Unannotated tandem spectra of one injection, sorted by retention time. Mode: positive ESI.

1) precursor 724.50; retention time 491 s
389.1281: 19
445.2518: 38
561.1797: 17
574.2942: 46
575.2950: 17
645.3359: 100
646.3361: 35
696.4240: 24
697.4261: 44
697.9324: 35
699.4457: 25
700.4410: 31
701.4387: 17
704.4277: 20
705.4300: 65
705.9341: 45
706.4174: 31
707.4163: 22
708.2498: 24
708.4181: 28
713.4192: 21
716.4085: 31
716.9152: 23
721.4268: 77
722.4271: 38

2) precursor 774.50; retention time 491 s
445.2524: 21
574.2970: 18
645.3328: 42
751.4132: 24
751.9512: 25
752.3140: 100
752.4539: 27
752.8139: 63
752.9700: 71
753.3142: 32
753.4646: 74
753.9662: 35
754.4540: 38
755.3201: 33
755.8206: 28
758.4236: 37
759.4244: 31
759.8441: 44
760.3505: 37
760.4503: 20
760.8438: 20
760.9626: 52
761.3185: 24
761.4620: 43
761.9622: 24
763.3017: 31
763.8071: 26
764.4418: 24
768.8564: 46
769.3544: 47
770.4003: 17
770.8298: 26
771.2937: 23
771.8203: 23
771.9471: 23
772.4450: 28

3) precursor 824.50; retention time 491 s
445.2527: 14
645.3277: 21
758.4175: 12
800.4730: 11
803.4882: 11
803.8586: 12
804.4670: 16
805.4744: 12
807.4924: 18
807.9971: 18
808.4992: 59
808.8383: 100
808.9996: 28
809.3389: 97
809.5080: 37
809.8379: 55
810.0073: 14
810.3428: 29
810.5112: 53
811.5069: 20
815.4884: 22
815.9981: 14
816.5002: 51
816.9977: 43
817.4935: 31
818.4833: 20
819.4024: 13
819.4677: 25
819.8242: 27
820.3391: 18
820.4881: 16
820.8333: 11
821.4738: 12
822.4969: 11
824.4963: 16

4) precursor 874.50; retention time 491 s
834.4912: 17
842.5139: 20
843.0109: 26
850.5061: 26
851.4296: 35
851.5051: 21
851.9258: 19
852.4470: 21
852.9440: 19
854.4727: 20
854.9916: 34
855.4564: 18
855.5194: 21
857.4895: 19
858.0217: 20
858.4847: 24
859.0201: 23
859.5106: 21
860.0192: 28
860.5086: 36
861.4979: 23
862.4941: 34
863.0269: 24
863.5179: 66
864.0319: 90
864.5384: 100
865.0256: 63
865.5221: 36
866.0159: 23
870.4950: 19
871.0205: 45
871.5269: 35
871.8071: 18
872.0316: 68
872.5295: 79
874.4950: 32

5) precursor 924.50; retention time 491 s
883.5229: 37
893.0142: 28
901.5102: 58
902.0126: 66
902.5083: 84
903.0081: 48
903.5113: 70
904.0175: 51
904.5640: 37
905.5129: 49
906.0406: 39
906.5213: 45
907.5519: 93
908.5393: 64
909.5254: 57
910.0010: 38
910.5089: 45
911.0156: 49
911.5178: 45
914.5268: 38
915.5600: 42
916.0412: 31
916.5292: 41
917.5300: 43
917.9968: 46
918.5251: 74
919.5593: 100
920.0822: 71
920.5757: 85
921.0740: 40
921.5708: 88
922.0385: 28
922.5771: 29
922.9999: 30
924.5049: 41

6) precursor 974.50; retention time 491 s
919.5739: 14
926.5374: 16
939.0511: 13
945.0497: 12
950.5612: 15
951.0348: 16
951.4344: 17
951.5493: 16
952.0073: 12
952.5357: 18
953.5216: 18
954.1618: 13
955.5350: 28
957.0383: 13
957.5407: 33
958.0409: 19
958.5244: 31
959.0673: 30
959.2249: 12
959.5532: 100
960.0969: 11
960.5485: 57
961.5424: 30
962.5345: 20
963.5585: 14
966.0956: 19
966.5335: 30
967.1467: 12
967.5338: 15
969.0465: 12
969.5358: 19
970.5566: 17
971.5711: 48
972.0601: 18
972.5437: 12

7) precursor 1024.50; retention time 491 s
974.0867: 32
975.0862: 30
975.6223: 33
993.5546: 27
997.1020: 34
997.5632: 43
1000.5536: 52
1001.0651: 55
1001.5520: 37
1002.5822: 62
1003.5580: 33
1003.6186: 55
1004.5967: 43
1005.0793: 27
1005.5859: 100
1006.5526: 51
1007.0816: 44
1008.5753: 56
1010.4775: 30
1012.5715: 49
1013.0986: 38
1013.5889: 72
1014.1017: 27
1014.5571: 30
1015.4261: 39
1015.6182: 37
1016.1046: 30
1016.6140: 61
1017.5575: 60
1018.6237: 85
1019.5819: 41
1020.5207: 73
1021.0562: 35
1021.4905: 47
1022.0853: 32
1022.5424: 49

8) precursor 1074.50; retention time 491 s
1022.6255: 9
1038.6313: 12
1043.5834: 12
1045.0688: 10
1050.5912: 9
1051.6056: 12
1052.1222: 10
1052.6276: 16
1054.1300: 10
1054.6191: 46
1055.6202: 39
1056.1357: 12
1056.5852: 63
1057.5944: 44
1058.5936: 27
1059.5076: 12
1059.6110: 13
1060.6277: 23
1064.1542: 10
1064.5996: 27
1064.9916: 13
1065.5881: 9
1065.9872: 13
1067.1864: 10
1068.1567: 10
1068.5840: 12
1068.6671: 9
1069.1583: 9
1069.5514: 20
1069.6316: 16
1070.0579: 25
1070.6204: 100
1071.1105: 11
1071.6173: 68
1072.5381: 12
1072.6140: 29

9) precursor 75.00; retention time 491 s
53.0003: 13
53.0379: 2
55.0543: 3
56.0477: 5
58.8699: 4
59.0491: 100
60.0471: 11
60.0783: 4
61.0226: 2
61.0381: 8
69.0435: 19
70.0619: 6
72.0440: 4
72.0789: 2

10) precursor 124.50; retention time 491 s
53.0389: 3
55.0537: 6
58.0298: 3
58.0652: 56
59.0492: 10
59.0720: 15
65.0383: 13
68.9841: 3
69.0691: 6
70.0645: 8
72.0796: 8
73.0630: 13
77.0397: 7
78.0337: 3
79.0552: 3
81.0663: 3
84.0793: 8
86.0603: 6
86.0946: 4
91.0547: 8
93.0623: 6
103.0524: 5
106.0716: 4
107.0672: 6
109.0136: 4
110.0749: 3
114.0942: 6
115.0883: 5
116.0685: 7
117.0814: 10
118.0867: 100
119.0881: 13
120.0841: 3
121.0313: 16
121.0912: 11
122.0974: 12

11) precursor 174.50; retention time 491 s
73.0644: 16
77.0371: 20
84.9582: 23
86.0940: 32
91.0522: 22
93.0674: 22
105.0709: 24
107.0472: 23
116.0608: 22
117.0684: 24
121.0264: 20
128.1050: 24
129.0524: 19
130.0865: 27
132.1001: 48
133.0598: 18
135.0420: 46
135.0934: 22
141.0688: 19
145.0911: 18
149.0229: 90
149.1086: 19
151.1117: 33
153.0669: 17
153.1282: 19
156.0830: 37
157.0908: 35
158.0951: 24
160.0935: 17
162.1111: 100
163.0372: 39
163.1147: 24
165.0758: 28
169.0917: 19
170.1106: 36
171.1404: 31

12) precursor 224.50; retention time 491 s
70.0667: 19
77.0386: 15
79.0535: 28
91.0550: 26
93.0706: 35
115.0531: 20
121.0659: 19
129.0712: 28
131.0784: 16
133.0920: 29
135.0887: 23
145.1017: 24
146.1033: 17
147.1195: 18
149.0230: 97
151.0278: 15
153.0883: 19
158.0348: 18
159.0684: 38
165.0551: 65
166.0835: 18
173.0861: 24
177.1256: 19
188.0683: 17
202.0883: 16
203.0543: 23
205.1583: 100
207.1680: 20
209.0961: 16
209.1579: 17
211.1439: 49
217.1039: 19
217.1796: 23
218.1115: 16
219.1746: 17
220.1788: 39

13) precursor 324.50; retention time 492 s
87.0436: 44
89.0593: 90
99.0415: 21
112.8933: 25
133.0853: 96
151.0975: 24
155.0702: 34
173.0776: 29
173.1246: 22
175.0991: 23
177.1114: 71
178.1147: 32
195.1216: 58
197.9292: 24
243.1211: 34
256.1672: 26
261.1316: 26
287.1508: 26
294.1664: 100
301.1388: 53
305.1616: 27
306.1727: 25
316.1738: 24
317.1237: 40
319.1736: 30
320.1671: 30
321.1229: 23

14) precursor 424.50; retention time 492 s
86.0602: 25
89.0594: 51
112.0758: 15
133.0864: 54
147.0664: 16
149.0275: 29
164.1092: 16
177.1132: 28
178.1117: 16
185.1175: 23
195.1185: 29
207.0330: 40
221.0842: 20
281.0542: 21
283.1753: 14
287.1453: 17
295.1004: 39
354.2295: 15
385.2492: 26
389.1858: 17
396.7609: 36
397.2593: 28
402.2680: 20
404.7554: 20
405.1725: 29
405.7616: 71
406.2654: 40
406.7694: 21
409.1783: 26
410.1236: 31
411.2254: 34
412.2404: 29
413.2407: 24
415.2584: 100
416.2641: 28
418.7457: 18

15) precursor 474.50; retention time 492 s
86.0601: 15
89.0592: 22
133.0856: 38
147.0659: 11
177.1102: 23
207.0340: 11
221.0858: 17
261.1555: 10
281.0545: 13
295.1029: 10
341.0186: 37
342.0209: 14
343.0198: 8
369.1232: 15
370.1208: 8
429.0897: 18
430.0901: 10
445.1196: 32
445.2792: 22
446.1270: 14
447.1222: 10
452.2904: 13
452.7887: 11
453.2109: 22
454.2873: 40
454.7918: 23
455.2478: 18
459.2828: 100
460.2868: 56
460.7856: 10
461.2937: 44
461.7996: 19
462.1511: 8
462.2907: 12
465.2844: 8
472.2728: 14

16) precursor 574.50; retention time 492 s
89.0596: 6
133.0855: 14
155.0686: 6
177.1117: 6
261.1338: 4
287.1477: 4
305.1581: 4
349.1890: 4
393.2126: 4
455.2432: 4
499.2759: 4
543.3011: 100
544.3054: 37
545.3046: 12
550.3347: 3
555.2405: 10
556.3544: 6
557.2723: 4
558.3060: 4
560.3274: 84
561.3318: 37
562.3358: 16
563.3510: 4
564.3453: 5
565.2848: 31
565.3478: 12
565.8580: 9
566.2891: 10
566.3551: 4
567.2985: 4
570.3511: 6
571.2711: 4
571.3532: 8
571.8586: 6
572.3500: 6
572.8572: 3

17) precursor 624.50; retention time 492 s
87.0434: 4
89.0584: 7
133.0845: 20
155.0689: 11
173.0790: 5
177.1108: 12
195.1214: 4
199.0968: 4
239.1492: 3
243.1219: 5
261.1324: 5
287.1484: 5
305.1583: 8
331.1721: 4
349.1844: 7
393.2119: 5
437.2375: 4
499.2747: 6
543.2987: 7
587.3242: 100
588.3309: 63
589.3318: 15
590.3364: 4
602.3839: 5
604.3517: 75
605.3579: 50
606.3593: 23
607.3608: 6
609.3078: 65
610.1811: 3
610.3143: 21
611.3177: 7
612.3588: 3
618.3364: 5
620.8877: 6
621.3867: 4

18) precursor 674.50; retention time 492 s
640.8885: 12
641.3964: 11
641.8925: 48
642.3964: 48
642.8946: 21
649.8911: 26
650.3925: 49
650.8896: 26
652.3697: 19
652.8746: 16
653.3383: 21
653.3859: 13
654.3408: 12
654.3965: 12
655.4086: 25
656.0662: 12
656.3992: 26
659.3413: 12
660.3822: 13
660.8743: 22
661.3741: 21
663.3866: 11
664.3841: 20
666.3978: 12
667.4132: 16
669.3101: 100
670.3071: 34
671.3134: 21
671.8695: 13
672.3782: 15
672.8853: 15

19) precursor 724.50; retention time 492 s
445.2530: 45
574.2941: 55
645.3332: 100
646.3351: 45
696.4195: 24
697.4249: 45
697.9301: 54
698.4260: 29
699.4376: 37
700.4379: 43
704.4254: 22
705.4269: 66
705.9298: 53
706.4170: 44
707.4052: 27
708.2463: 29
708.4177: 28
711.4226: 22
712.4337: 24
713.4282: 23
716.4078: 42
716.9087: 28
717.4127: 22
721.4235: 90
722.4257: 48

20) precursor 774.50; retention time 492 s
445.2506: 29
574.2927: 25
645.3276: 46
751.4150: 25
751.9513: 24
752.3123: 100
752.4592: 33
752.8146: 60
752.9629: 87
753.3087: 38
753.4670: 87
753.9692: 51
754.4440: 50
755.3215: 34
758.4073: 36
759.4132: 37
759.8481: 45
760.3438: 48
760.4554: 23
760.8476: 32
760.9614: 66
761.3315: 27
761.4612: 75
761.9615: 40
763.3014: 31
763.8063: 24
764.4582: 22
768.4388: 21
768.8505: 57
769.3478: 51
769.8537: 30
770.8357: 25
771.3165: 44
771.7973: 30
771.9480: 31
772.4523: 29

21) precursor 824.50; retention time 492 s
645.3275: 18
760.3549: 9
803.4603: 16
803.8487: 12
804.4624: 9
806.4783: 10
807.4856: 17
807.9855: 11
808.4950: 42
808.8334: 100
808.9965: 31
809.3348: 92
809.4900: 31
809.8370: 49
809.9985: 11
810.3344: 22
810.5114: 38
811.5133: 25
814.4771: 11
815.4836: 14
815.9919: 13
816.4910: 50
816.9929: 31
817.4858: 35
818.4719: 12
819.4132: 25
819.8217: 26
820.3256: 18
820.4838: 14
820.8367: 10
822.4802: 10
824.5051: 10

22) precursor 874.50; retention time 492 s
844.4990: 15
850.5073: 21
851.4266: 22
851.5015: 16
851.9558: 25
852.4527: 16
853.4953: 23
854.0029: 21
854.4694: 24
854.9863: 24
855.4833: 31
855.9682: 19
856.4860: 27
858.0024: 20
858.4681: 17
859.0259: 16
859.5183: 20
860.0200: 20
860.4786: 19
861.5048: 24
862.0179: 15
862.4930: 36
863.0238: 31
863.4333: 15
863.5123: 41
864.0358: 77
864.5281: 100
865.0405: 53
865.4720: 18
865.5462: 31
866.0259: 18
866.4963: 16
871.0218: 40
871.5253: 37
872.0291: 65
872.5268: 72

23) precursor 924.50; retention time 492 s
898.5365: 22
901.5112: 40
901.9969: 41
902.5040: 56
903.0163: 47
903.5074: 68
904.0173: 41
904.5303: 42
905.5355: 58
906.5312: 42
907.5634: 67
908.2549: 22
908.5448: 43
909.0371: 37
909.5063: 37
909.5806: 22
910.0219: 43
910.5063: 35
910.9991: 24
914.0198: 21
914.5452: 31
915.5391: 34
916.0323: 35
916.5396: 41
917.5236: 36
918.0279: 33
918.5533: 30
919.0620: 45
919.5670: 79
920.0652: 78
920.5639: 54
921.0779: 23
921.5546: 100
922.0334: 27
922.5900: 22
924.5095: 37

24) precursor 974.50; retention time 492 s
919.5627: 16
927.0717: 18
928.0833: 20
932.5740: 16
934.0544: 15
934.5682: 17
949.5858: 19
950.5685: 22
951.5305: 23
952.0457: 22
954.0370: 15
954.1866: 18
954.5624: 25
957.0699: 17
957.5421: 39
958.0375: 26
958.5217: 35
959.0447: 20
959.5486: 100
960.5509: 56
961.0682: 17
961.5348: 39
963.5649: 19
964.5853: 18
965.5400: 33
966.0438: 21
966.5222: 23
967.0987: 22
967.5267: 31
968.5355: 19
969.5748: 22
970.5757: 26
971.0765: 21
971.5733: 47
972.0779: 15
972.5911: 17

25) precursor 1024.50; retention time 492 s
983.1096: 33
984.5997: 36
993.0532: 43
1000.5801: 47
1001.5717: 97
1002.5540: 65
1003.1042: 60
1003.5608: 89
1004.5390: 34
1005.0970: 40
1005.5577: 47
1006.0823: 37
1006.6102: 54
1007.0778: 37
1007.5989: 40
1008.0739: 44
1008.5601: 49
1009.1019: 49
1009.5315: 35
1011.5097: 32
1012.5195: 47
1013.0770: 57
1013.5777: 94
1014.1086: 34
1014.5729: 79
1015.5822: 34
1016.6206: 27
1017.0364: 34
1018.0541: 36
1018.5952: 71
1019.6172: 29
1020.5261: 59
1021.0818: 30
1021.5510: 100
1022.0507: 34
1022.5633: 46

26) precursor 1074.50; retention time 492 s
1030.6412: 16
1052.1302: 12
1054.6244: 59
1055.1191: 9
1055.6257: 61
1056.5817: 82
1057.1088: 19
1057.6045: 39
1058.5787: 20
1061.5707: 10
1061.6541: 12
1062.5948: 14
1063.1112: 9
1063.6503: 10
1064.6582: 10
1065.5389: 15
1068.5531: 10
1068.6243: 15
1069.5729: 11
1070.1001: 19
1070.6141: 100
1071.0935: 11
1071.6108: 70
1072.1407: 10
1072.6157: 35

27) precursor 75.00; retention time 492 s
51.0221: 2
53.0018: 14
53.0373: 9
55.0525: 2
57.0312: 8
57.0699: 7
58.0319: 3
59.0490: 100
60.0435: 6
60.0612: 3
61.0284: 18
61.0657: 7
65.0326: 3
69.0427: 18
70.0626: 3
72.0804: 3

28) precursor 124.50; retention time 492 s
51.0228: 6
55.0530: 20
58.0648: 82
59.0490: 61
59.0721: 26
60.0470: 9
61.0263: 7
65.0385: 26
70.0654: 15
71.0528: 7
72.0815: 16
73.0648: 14
77.0389: 14
79.0555: 9
84.9617: 11
86.0642: 6
91.0519: 16
92.0507: 7
93.0570: 6
100.0748: 7
104.1041: 16
106.0631: 8
107.0721: 15
108.0808: 6
109.0084: 8
109.0800: 6
110.0702: 9
114.0902: 14
115.0532: 6
117.0680: 7
118.0844: 100
119.0870: 7
120.0677: 5
121.0296: 16
121.0833: 8
122.0598: 5

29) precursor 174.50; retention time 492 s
59.0502: 30
70.0659: 26
77.0394: 29
79.0530: 21
81.0721: 24
83.0845: 20
84.0836: 28
84.9594: 27
86.0969: 56
99.0455: 21
103.0387: 22
105.0694: 31
107.0502: 24
107.0861: 22
115.0539: 31
117.0742: 22
123.0819: 19
125.0979: 26
128.0632: 24
128.1102: 26
132.1034: 28
133.0649: 38
135.0439: 48
136.0878: 21
141.9578: 25
149.0249: 74
152.1438: 24
157.0978: 42
158.0997: 32
161.0972: 20
162.1131: 100
163.0415: 44
163.1219: 31
169.0853: 33
170.0983: 50
172.1090: 28

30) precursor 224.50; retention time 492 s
69.0703: 20
77.0387: 16
79.0541: 14
91.0569: 28
93.0699: 18
118.0642: 14
119.0523: 14
129.0670: 16
141.0042: 19
142.0683: 14
145.1010: 14
147.1182: 15
149.0245: 100
154.0834: 15
157.0965: 14
158.0285: 25
159.0689: 51
165.0563: 48
171.0633: 14
173.0872: 27
177.0566: 21
203.1479: 19
205.1018: 15
205.1607: 58
207.1772: 32
210.1068: 17
211.1445: 67
214.0884: 19
215.1381: 14
216.1551: 19
217.1085: 29
217.1928: 19
219.1805: 20
220.1830: 28
221.1237: 26
222.1144: 48

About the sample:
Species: Homo sapiens
Mass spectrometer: TripleTOF 5600+
Sample: material: serum; clinical group: NASH without carcinoma; method: SWATH positive mode
Project: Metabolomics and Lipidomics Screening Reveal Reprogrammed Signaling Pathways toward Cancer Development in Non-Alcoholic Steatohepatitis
